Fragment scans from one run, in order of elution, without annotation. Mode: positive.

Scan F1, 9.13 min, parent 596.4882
m/z|height
110.9984|10
117.0928|11
118.0683|9
118.0888|27
129.0484|8
151.1092|10
167.0815|11
167.1021|43
169.0665|9
171.1007|8
183.0292|8
195.0998|34
196.1063|18
211.0694|9
239.2102|9
259.1663|15
264.2091|10
277.1493|12
277.1752|24
295.1908|100
296.1668|13
296.2018|16
312.2143|10
411.3515|16
576.4915|9
577.4457|11
593.5281|9
594.4877|11

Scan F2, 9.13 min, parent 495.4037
m/z|height
83.0461|7
95.0889|7
99.0424|55
100.0529|9
101.0605|9
133.0981|18
134.0856|5
139.1045|6
147.1185|4
157.0962|10
163.0766|32
165.1348|4
173.1003|5
175.1042|22
176.1176|5
177.1371|5
193.1212|100
194.1194|14
245.1821|5
245.2067|6
297.2437|14
297.2772|7
299.2872|5
311.2905|8
318.7934|5
333.2270|4
431.3753|4
489.8387|6

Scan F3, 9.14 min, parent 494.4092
m/z|height
91.0519|13
99.0391|17
101.0551|5
105.0273|10
105.0567|6
137.0596|7
147.0740|6
160.8526|12
163.0749|20
164.0809|6
169.0352|7
175.1083|9
179.1463|7
193.0764|7
193.1232|100
194.1242|6
199.1297|6
205.1997|5
208.1778|7
235.2056|7
297.2567|5
297.2903|9
341.3216|8
371.2964|6
457.3158|6
475.2986|5
491.3694|5
492.1657|8

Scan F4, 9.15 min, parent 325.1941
m/z|height
136.9924|100
147.1131|61
211.0707|61
233.8998|37
257.2177|97
279.8971|72
323.1724|84

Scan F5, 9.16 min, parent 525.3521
m/z|height
95.0447|73
149.0890|68
173.0918|64
173.1258|48
174.1038|75
175.0909|65
175.1077|67
179.1379|51
207.1025|67
209.1570|85
218.1663|72
231.1693|55
243.1493|51
261.2660|48
273.2521|97
281.2349|49
309.2412|59
311.2354|73
315.1579|68
369.2044|59
397.4015|48
398.2610|55
404.3315|100
413.3686|71
440.3491|52
505.4648|56
509.4368|49
523.4491|97

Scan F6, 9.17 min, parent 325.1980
m/z|height
110.1126|65
121.1062|100
137.0208|59
139.0686|26
145.0739|85
159.1014|31
181.0765|52
256.2701|95
270.2097|38
271.2434|60
323.1442|52

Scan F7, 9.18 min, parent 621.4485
m/z|height
111.1093|15
167.0851|14
195.1289|17
199.0814|13
199.1020|17
211.0915|13
227.1992|17
227.9295|28
241.1950|14
277.1979|16
295.1871|18
309.1694|15
309.9194|14
319.1865|17
335.2032|15
337.0771|15
338.1053|17
341.1487|15
345.2223|15
349.9668|16
351.9577|15
413.9543|16
475.9987|16
551.4126|14
619.2889|18
619.4459|68
619.4985|40
621.4404|100

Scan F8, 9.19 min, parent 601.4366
m/z|height
141.1301|4
145.0876|3
163.1140|3
177.1105|3
181.0441|3
183.0879|3
196.1004|4
257.1978|4
261.1057|3
289.1107|3
297.1824|4
297.2637|6
315.1566|6
317.1721|100
318.1733|23
319.0834|3
319.1884|15
331.2559|3
365.1278|4
391.2362|4
411.3550|18
412.3597|6
598.4262|4
598.5173|4
599.3594|4
599.4337|7
599.5007|4
601.4406|91

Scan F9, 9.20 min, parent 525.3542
m/z|height
97.0630|19
97.1023|20
99.0818|28
133.0897|26
135.0220|23
160.1145|22
179.1344|29
183.1265|25
187.1577|21
204.1514|28
222.1553|22
223.1466|28
223.1734|17
229.1528|18
239.1136|26
240.2235|15
243.1347|100
281.2256|13
300.2361|28
323.2691|16
330.1921|22
365.1125|39
451.3798|14
522.5437|20
523.2823|18
523.4259|19
523.4647|27
525.3591|49

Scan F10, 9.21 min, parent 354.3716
m/z|height
88.0759|6
95.0890|4
141.0544|2
217.8858|4
222.0389|2
222.0576|4
284.2428|1
318.2089|2
337.1327|3
352.2110|3
354.3683|100

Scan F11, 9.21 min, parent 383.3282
m/z|height
99.0451|14
109.1021|23
159.1178|4
163.1030|18
163.1418|19
173.1373|15
233.2327|24
247.2108|14
248.2424|20
315.8222|6
365.2667|15
367.2700|20
381.1394|17
383.3235|100

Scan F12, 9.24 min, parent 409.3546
m/z|height
160.1178|15
172.1225|14
174.0810|10
175.0856|10
183.1261|12
189.1595|14
195.0383|9
199.1537|12
201.1461|9
202.1645|8
203.1760|23
215.7789|9
220.1936|9
228.1534|9
229.2029|8
247.2077|9
247.2264|10
259.2267|11
269.2338|9
271.2245|10
284.2444|10
299.2402|9
299.2839|13
353.3175|10
374.2479|9
393.3087|14
407.3629|13
409.3546|100

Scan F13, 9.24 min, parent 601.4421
m/z|height
97.1021|12
107.0670|12
165.1304|13
213.1665|13
255.1795|16
257.1375|10
261.1751|14
279.1165|11
279.1871|44
280.2043|11
281.2179|17
283.1243|13
316.1634|13
317.1478|19
317.1732|21
319.1904|100
320.1891|26
365.1348|17
369.3404|22
411.3483|17
412.3700|26
546.3767|10
580.4924|13
581.4567|13
598.4730|19
599.1702|10
599.4226|10
599.4698|34

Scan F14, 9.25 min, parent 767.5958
m/z|height
133.0843|5
135.0781|7
163.1104|7
165.0832|7
181.0844|12
187.1478|9
189.1521|6
205.1314|8
217.1251|6
227.1684|5
252.2290|6
255.1617|7
262.2517|6
264.1986|6
266.2610|6
285.1318|7
293.1801|5
333.1494|6
389.2079|6
406.2967|6
463.3585|7
485.2894|6
584.3548|6
764.5570|7
765.4489|7
765.5700|18
765.6464|7
767.5974|100

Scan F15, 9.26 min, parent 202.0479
m/z|height
132.1044|15
177.9469|12
177.9766|12
183.0433|13
197.9860|10
202.0442|100

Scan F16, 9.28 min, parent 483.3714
m/z|height
195.1454|45
196.1251|17
213.1509|62
224.8294|32
225.1800|100
227.1223|77
227.1411|81
228.1319|67
238.2298|100
269.1819|67
463.4105|59
467.2292|30
480.4133|70
481.3980|48

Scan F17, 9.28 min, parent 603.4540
m/z|height
111.0628|10
149.0339|12
155.1139|8
159.0856|7
159.1166|11
227.1985|8
235.0891|8
261.1466|13
291.1317|8
309.3016|12
317.1310|10
317.1655|16
319.1241|9
319.1839|80
325.2592|8
346.2587|8
365.1233|17
387.2932|8
390.1923|12
397.0702|9
403.1323|7
567.4028|10
589.4705|8
600.7503|9
601.4297|20
601.4606|22
601.5266|8
603.4603|100

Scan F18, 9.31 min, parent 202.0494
m/z|height
115.9600|14
137.1317|9
143.9756|6
161.9785|14
174.0125|12
177.1712|5
202.0469|100

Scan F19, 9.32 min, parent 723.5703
m/z|height
98.0618|4
98.0912|4
105.0659|4
118.0828|5
125.0826|5
139.0762|4
147.1185|5
149.0839|4
250.2614|4
251.1744|4
262.2384|4
262.2583|6
307.2700|4
308.2537|7
310.2763|6
338.2668|4
383.2374|6
389.2254|4
397.3394|5
411.3451|4
430.3697|4
513.3768|4
706.5718|4
708.6010|4
720.5071|4
720.5566|4
721.5222|5
723.5693|100

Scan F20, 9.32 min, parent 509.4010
m/z|height
106.9205|21
107.0842|19
113.1296|7
119.0857|5
175.1043|17
177.1029|18
189.1608|18
193.1213|27
225.2687|12
256.7554|4
295.2133|22
311.1983|20
311.3026|14
337.1140|14
355.3254|14
391.1357|12
409.3990|13
453.3566|4
455.4949|15
469.4009|11
489.4880|14
492.4578|12
507.3586|14
507.4857|9
509.4078|100

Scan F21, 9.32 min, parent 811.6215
m/z|height
179.1522|7
203.1739|7
229.1962|7
255.1677|8
279.2372|7
293.2180|8
307.2609|15
308.2505|12
309.2790|9
328.1799|7
329.1509|7
329.2023|7
395.2865|8
409.3535|7
437.8015|7
471.3710|10
484.3968|7
530.3677|7
585.4817|8
624.4285|7
641.4861|9
652.6176|7
654.5725|9
711.4735|8
808.5270|8
809.5961|34
809.6781|18
811.6181|100

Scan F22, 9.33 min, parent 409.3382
m/z|height
83.0809|5
93.0205|5
98.1037|4
109.1014|3
135.1136|3
137.1366|4
151.1488|7
157.0972|4
173.0936|7
180.1659|5
191.1200|3
198.0985|3
203.1388|4
215.1756|4
237.1677|4
241.1695|4
246.2269|4
251.1673|7
255.2079|3
273.2391|5
275.2700|3
341.2027|4
350.2795|3
358.7114|4
389.2483|3
392.3503|3
407.4732|3
409.3430|100

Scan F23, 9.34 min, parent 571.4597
m/z|height
81.0505|7
86.8713|7
125.0866|7
139.1137|10
151.0614|9
171.0902|6
181.1185|6
189.0797|6
199.1448|6
211.1351|6
215.1317|8
221.1452|8
240.1640|7
261.0662|7
261.1250|10
261.1560|26
279.1839|12
282.2510|6
337.1082|12
397.3167|7
411.2772|7
411.3023|9
411.3620|100
412.2623|11
412.3689|49
412.4345|9
413.3570|8
553.4631|6

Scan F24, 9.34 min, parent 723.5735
m/z|height
93.0660|6
103.0788|4
111.0768|6
121.0672|4
159.1173|5
187.1272|4
203.1892|4
275.1727|5
307.2654|5
308.2569|10
310.2752|4
393.2213|5
396.3365|5
411.3579|5
412.3767|9
413.3753|5
485.3928|5
487.3259|4
515.3947|6
551.3360|4
554.3907|5
663.4678|4
702.6097|5
703.5450|6
721.4432|4
721.5012|6
721.5607|9
723.5662|100

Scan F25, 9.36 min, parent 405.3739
m/z|height
171.1371|6
195.1388|24
223.1547|11
280.2223|10
287.2784|8
291.2399|13
303.2365|10
337.0898|15
343.1197|6
349.2989|16
365.1291|18
375.0350|14
403.1571|14
403.3578|5
405.3680|100

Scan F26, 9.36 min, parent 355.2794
m/z|height
102.0951|16
184.8839|3
222.0460|8
287.1414|12
303.2107|11
353.7073|4
355.2748|100

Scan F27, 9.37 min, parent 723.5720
m/z|height
95.0182|3
95.0358|3
133.0920|4
159.1168|4
191.1047|3
191.1464|3
205.1194|4
231.1947|3
233.1245|3
239.1880|3
245.2008|3
253.1740|3
262.2507|3
275.0371|4
305.2211|4
307.2432|3
317.1960|3
385.2239|3
395.3472|4
411.3404|4
589.3696|4
685.6068|3
707.4551|6
720.6064|5
721.4938|10
721.5532|26
721.6282|3
723.5675|100

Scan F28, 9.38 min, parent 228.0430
m/z|height
112.9352|6
127.9724|2
171.1432|6
228.0466|100

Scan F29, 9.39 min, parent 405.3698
m/z|height
95.0807|86
109.0822|17
139.0770|69
150.0690|89
229.2023|80
233.1471|47
238.1171|71
276.1644|44
307.2154|54
307.2726|100
313.2683|88
337.1037|44
339.1279|60
350.2546|44
403.1916|64

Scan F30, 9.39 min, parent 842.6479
m/z|height
89.0567|6
95.0523|7
99.0807|7
169.1275|8
187.1476|5
211.1545|7
227.2025|100
244.2183|7
261.2270|9
271.2577|7
279.2312|10
331.1954|6
335.1845|6
357.2969|6
416.2452|7
617.3290|6
662.4703|6
662.5385|8
662.6031|15
663.5426|11
664.6103|9
680.6201|62
681.6223|29
682.6151|11
824.5378|7
840.1475|7
840.3980|7
840.6672|49

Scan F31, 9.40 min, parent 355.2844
m/z|height
277.2141|18
339.1441|12
355.2892|100

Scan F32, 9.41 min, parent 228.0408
m/z|height
111.0794|8
127.1036|10
211.0842|8
228.0372|100

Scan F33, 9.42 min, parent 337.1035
m/z|height
94.0661|1
94.9792|1
109.0898|2
114.1371|2
140.0195|2
156.1347|1
240.2141|2
281.3372|1
319.2373|2
337.1031|100

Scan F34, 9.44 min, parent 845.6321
m/z|height
137.0540|29
167.0685|24
170.1010|25
193.1533|24
215.1512|29
227.1984|27
243.1416|27
261.2289|28
268.9261|28
277.2070|23
319.2363|23
355.0550|24
371.0999|33
445.1032|25
515.4401|25
533.3777|23
559.4280|24
564.2446|24
599.3919|23
662.6043|23
679.5825|27
680.6137|84
681.6243|61
697.4798|23
808.0005|47
843.5897|31
843.6185|30
845.6373|100

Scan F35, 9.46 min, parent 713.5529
m/z|height
111.0666|4
167.1071|4
193.1217|6
207.1353|5
227.2001|6
228.1663|4
239.1423|8
251.1698|5
273.1846|4
275.1498|5
281.2274|4
298.2804|5
310.1882|4
323.2517|11
363.2528|4
401.2351|5
432.2872|4
513.3716|4
675.5125|5
677.4390|5
699.4910|7
709.5756|6
709.6179|10
710.5847|7
711.4241|4
711.5349|7
711.5518|8
713.5526|100

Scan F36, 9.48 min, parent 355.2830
m/z|height
222.0449|33
353.2678|100

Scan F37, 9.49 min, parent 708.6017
m/z|height
151.1520|2
178.0977|2
227.2000|100
228.1348|4
228.2007|7
304.1872|2
337.1099|5
359.2954|3
361.1023|2
365.0610|3
365.1338|34
366.1376|7
367.1143|2
393.1953|2
426.2567|3
448.3404|2
664.6172|2
708.5995|67

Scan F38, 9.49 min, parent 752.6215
m/z|height
145.1016|4
195.1199|5
227.1304|4
227.2004|100
228.1992|23
233.2003|4
249.1547|5
259.2256|4
262.2508|15
263.2619|5
271.2131|5
281.1390|4
293.2331|3
327.2324|4
330.2325|4
371.2890|3
411.3536|7
417.2955|3
453.2396|5
487.3603|3
495.3435|3
497.3441|4
566.4884|4
571.9193|4
691.5848|4
715.5363|4
750.2122|4
752.6228|42

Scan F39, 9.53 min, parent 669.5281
m/z|height
114.1406|3
193.1449|3
227.1907|8
228.2067|4
233.0865|3
239.1634|3
255.1851|3
261.1672|3
273.1567|3
323.2561|11
337.1017|4
356.0417|3
365.1353|5
366.1217|3
383.2091|7
383.3616|3
384.7914|3
385.2208|3
389.2386|4
396.3464|3
403.2308|3
408.2883|3
412.3881|3
623.2140|4
631.3755|3
666.5575|4
667.5149|5
669.5317|100

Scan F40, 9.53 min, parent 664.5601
m/z|height
133.1005|3
145.0960|2
178.9720|3
203.1640|2
221.1480|2
227.2008|100
228.1462|4
228.2066|15
229.1837|4
239.1371|3
240.0061|2
255.2306|3
269.2259|4
271.2497|3
295.1904|3
315.3010|3
325.1921|3
361.2257|4
363.2769|2
365.1480|3
393.2547|4
411.2860|2
421.3111|3
424.3434|2
465.3235|3
645.4175|2
648.5590|3
661.5656|4

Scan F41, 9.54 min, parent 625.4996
m/z|height
100.0479|4
109.0668|3
135.1228|4
165.0945|4
167.1072|5
213.1116|4
227.1608|4
227.1951|5
235.1740|3
267.1874|3
273.1352|4
277.1822|7
295.1776|6
295.2006|5
296.1940|8
317.1630|8
326.2360|3
327.2650|4
337.1649|4
343.2314|6
369.2535|4
370.2395|3
371.0811|3
411.3620|5
425.3176|5
546.3617|4
623.4838|5
625.4991|100

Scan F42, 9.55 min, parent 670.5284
m/z|height
109.0908|4
113.0606|4
133.0852|6
153.0796|4
189.0744|4
197.1299|5
218.1731|4
227.1956|4
231.0979|5
243.1737|4
245.1375|4
259.1608|4
278.2202|6
323.2572|12
325.2980|4
338.3535|4
359.2758|4
361.2290|4
383.1999|4
389.2108|5
401.2138|4
473.3026|4
488.3092|4
637.4294|4
667.4858|4
667.5821|6
668.5555|4
670.5298|100

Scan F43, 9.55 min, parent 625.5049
m/z|height
91.0556|17
115.0741|14
126.0676|15
139.0609|22
155.1458|13
157.1009|16
169.0910|15
183.1017|24
185.1478|14
195.0973|14
213.1093|14
216.1792|13
233.1728|23
277.1813|36
283.2592|14
295.1921|100
296.1713|14
309.1636|14
312.1448|14
317.1747|19
339.2529|20
387.2141|14
411.3283|17
412.3097|18
412.3382|15
622.0161|20
622.5648|16
623.4716|38

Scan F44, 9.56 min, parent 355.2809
m/z|height
163.0765|89
235.0878|28
313.2379|100

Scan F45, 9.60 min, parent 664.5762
m/z|height
109.0672|5
127.1528|5
144.1161|5
165.1669|4
177.1160|6
227.1974|100
228.2012|16
257.0954|6
267.1717|4
283.1361|5
283.1920|5
296.0545|4
296.1938|4
325.1508|4
327.0609|4
335.2663|4
337.1193|4
365.1275|11
366.1190|4
385.1728|6
385.2043|5
439.2028|6
495.2456|4
607.4002|4
626.5887|4
647.5215|5
648.5226|5
664.5735|72

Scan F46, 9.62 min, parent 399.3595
m/z|height
149.1356|13
177.1270|25
177.1469|14
218.1644|21
219.1983|12
221.1897|17
239.8694|19
269.2260|17
299.1496|5
316.0146|12
316.2267|14
338.1048|16
343.1480|9
381.3519|5
397.2167|13
397.2965|19
397.3504|6
399.3615|100

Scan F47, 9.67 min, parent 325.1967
m/z|height
152.1098|44
218.2627|14
227.2020|22
249.1889|27
261.8979|54
262.8997|18
279.9139|18
281.8817|12
325.2000|100

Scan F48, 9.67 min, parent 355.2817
m/z|height
191.1673|18
222.0609|26
223.0527|7
279.2028|24
355.2789|100

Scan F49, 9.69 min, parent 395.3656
m/z|height
83.0776|51
92.0551|69
97.0950|53
119.0897|78
121.0842|39
121.1044|48
145.0913|57
147.1176|56
151.1367|60
159.1180|100
160.1202|50
161.1348|41
173.1325|67
174.0152|54
187.1551|45
203.1703|46
213.1637|42
221.1157|44
249.1168|46
275.1640|38
288.2476|45
301.2795|96
338.0952|45
375.2279|43
377.2846|73
393.1707|43
393.2489|58
393.3863|46

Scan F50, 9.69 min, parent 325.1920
m/z|height
175.1134|100
238.9002|25
251.7427|32
299.3034|62

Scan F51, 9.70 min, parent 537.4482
m/z|height
95.0797|26
136.1203|5
159.1191|8
187.1284|11
218.8759|6
238.1740|6
238.2465|2
244.8005|9
252.1975|7
300.2997|8
337.0891|7
381.8017|6
408.9534|9
426.8108|6
449.3164|9
489.8013|3
490.7670|8
519.4796|6
534.4251|7
535.3826|9
535.4195|10
537.4423|100

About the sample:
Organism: Homo sapiens
Acquired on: maXis
Preparation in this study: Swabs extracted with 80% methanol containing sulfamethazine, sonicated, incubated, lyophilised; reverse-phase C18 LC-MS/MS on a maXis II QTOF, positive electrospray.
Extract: 80% methanol
Treatment: decomposition of donor body outdoors
Method: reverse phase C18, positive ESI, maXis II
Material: skin swab
Clinical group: deceased
Title: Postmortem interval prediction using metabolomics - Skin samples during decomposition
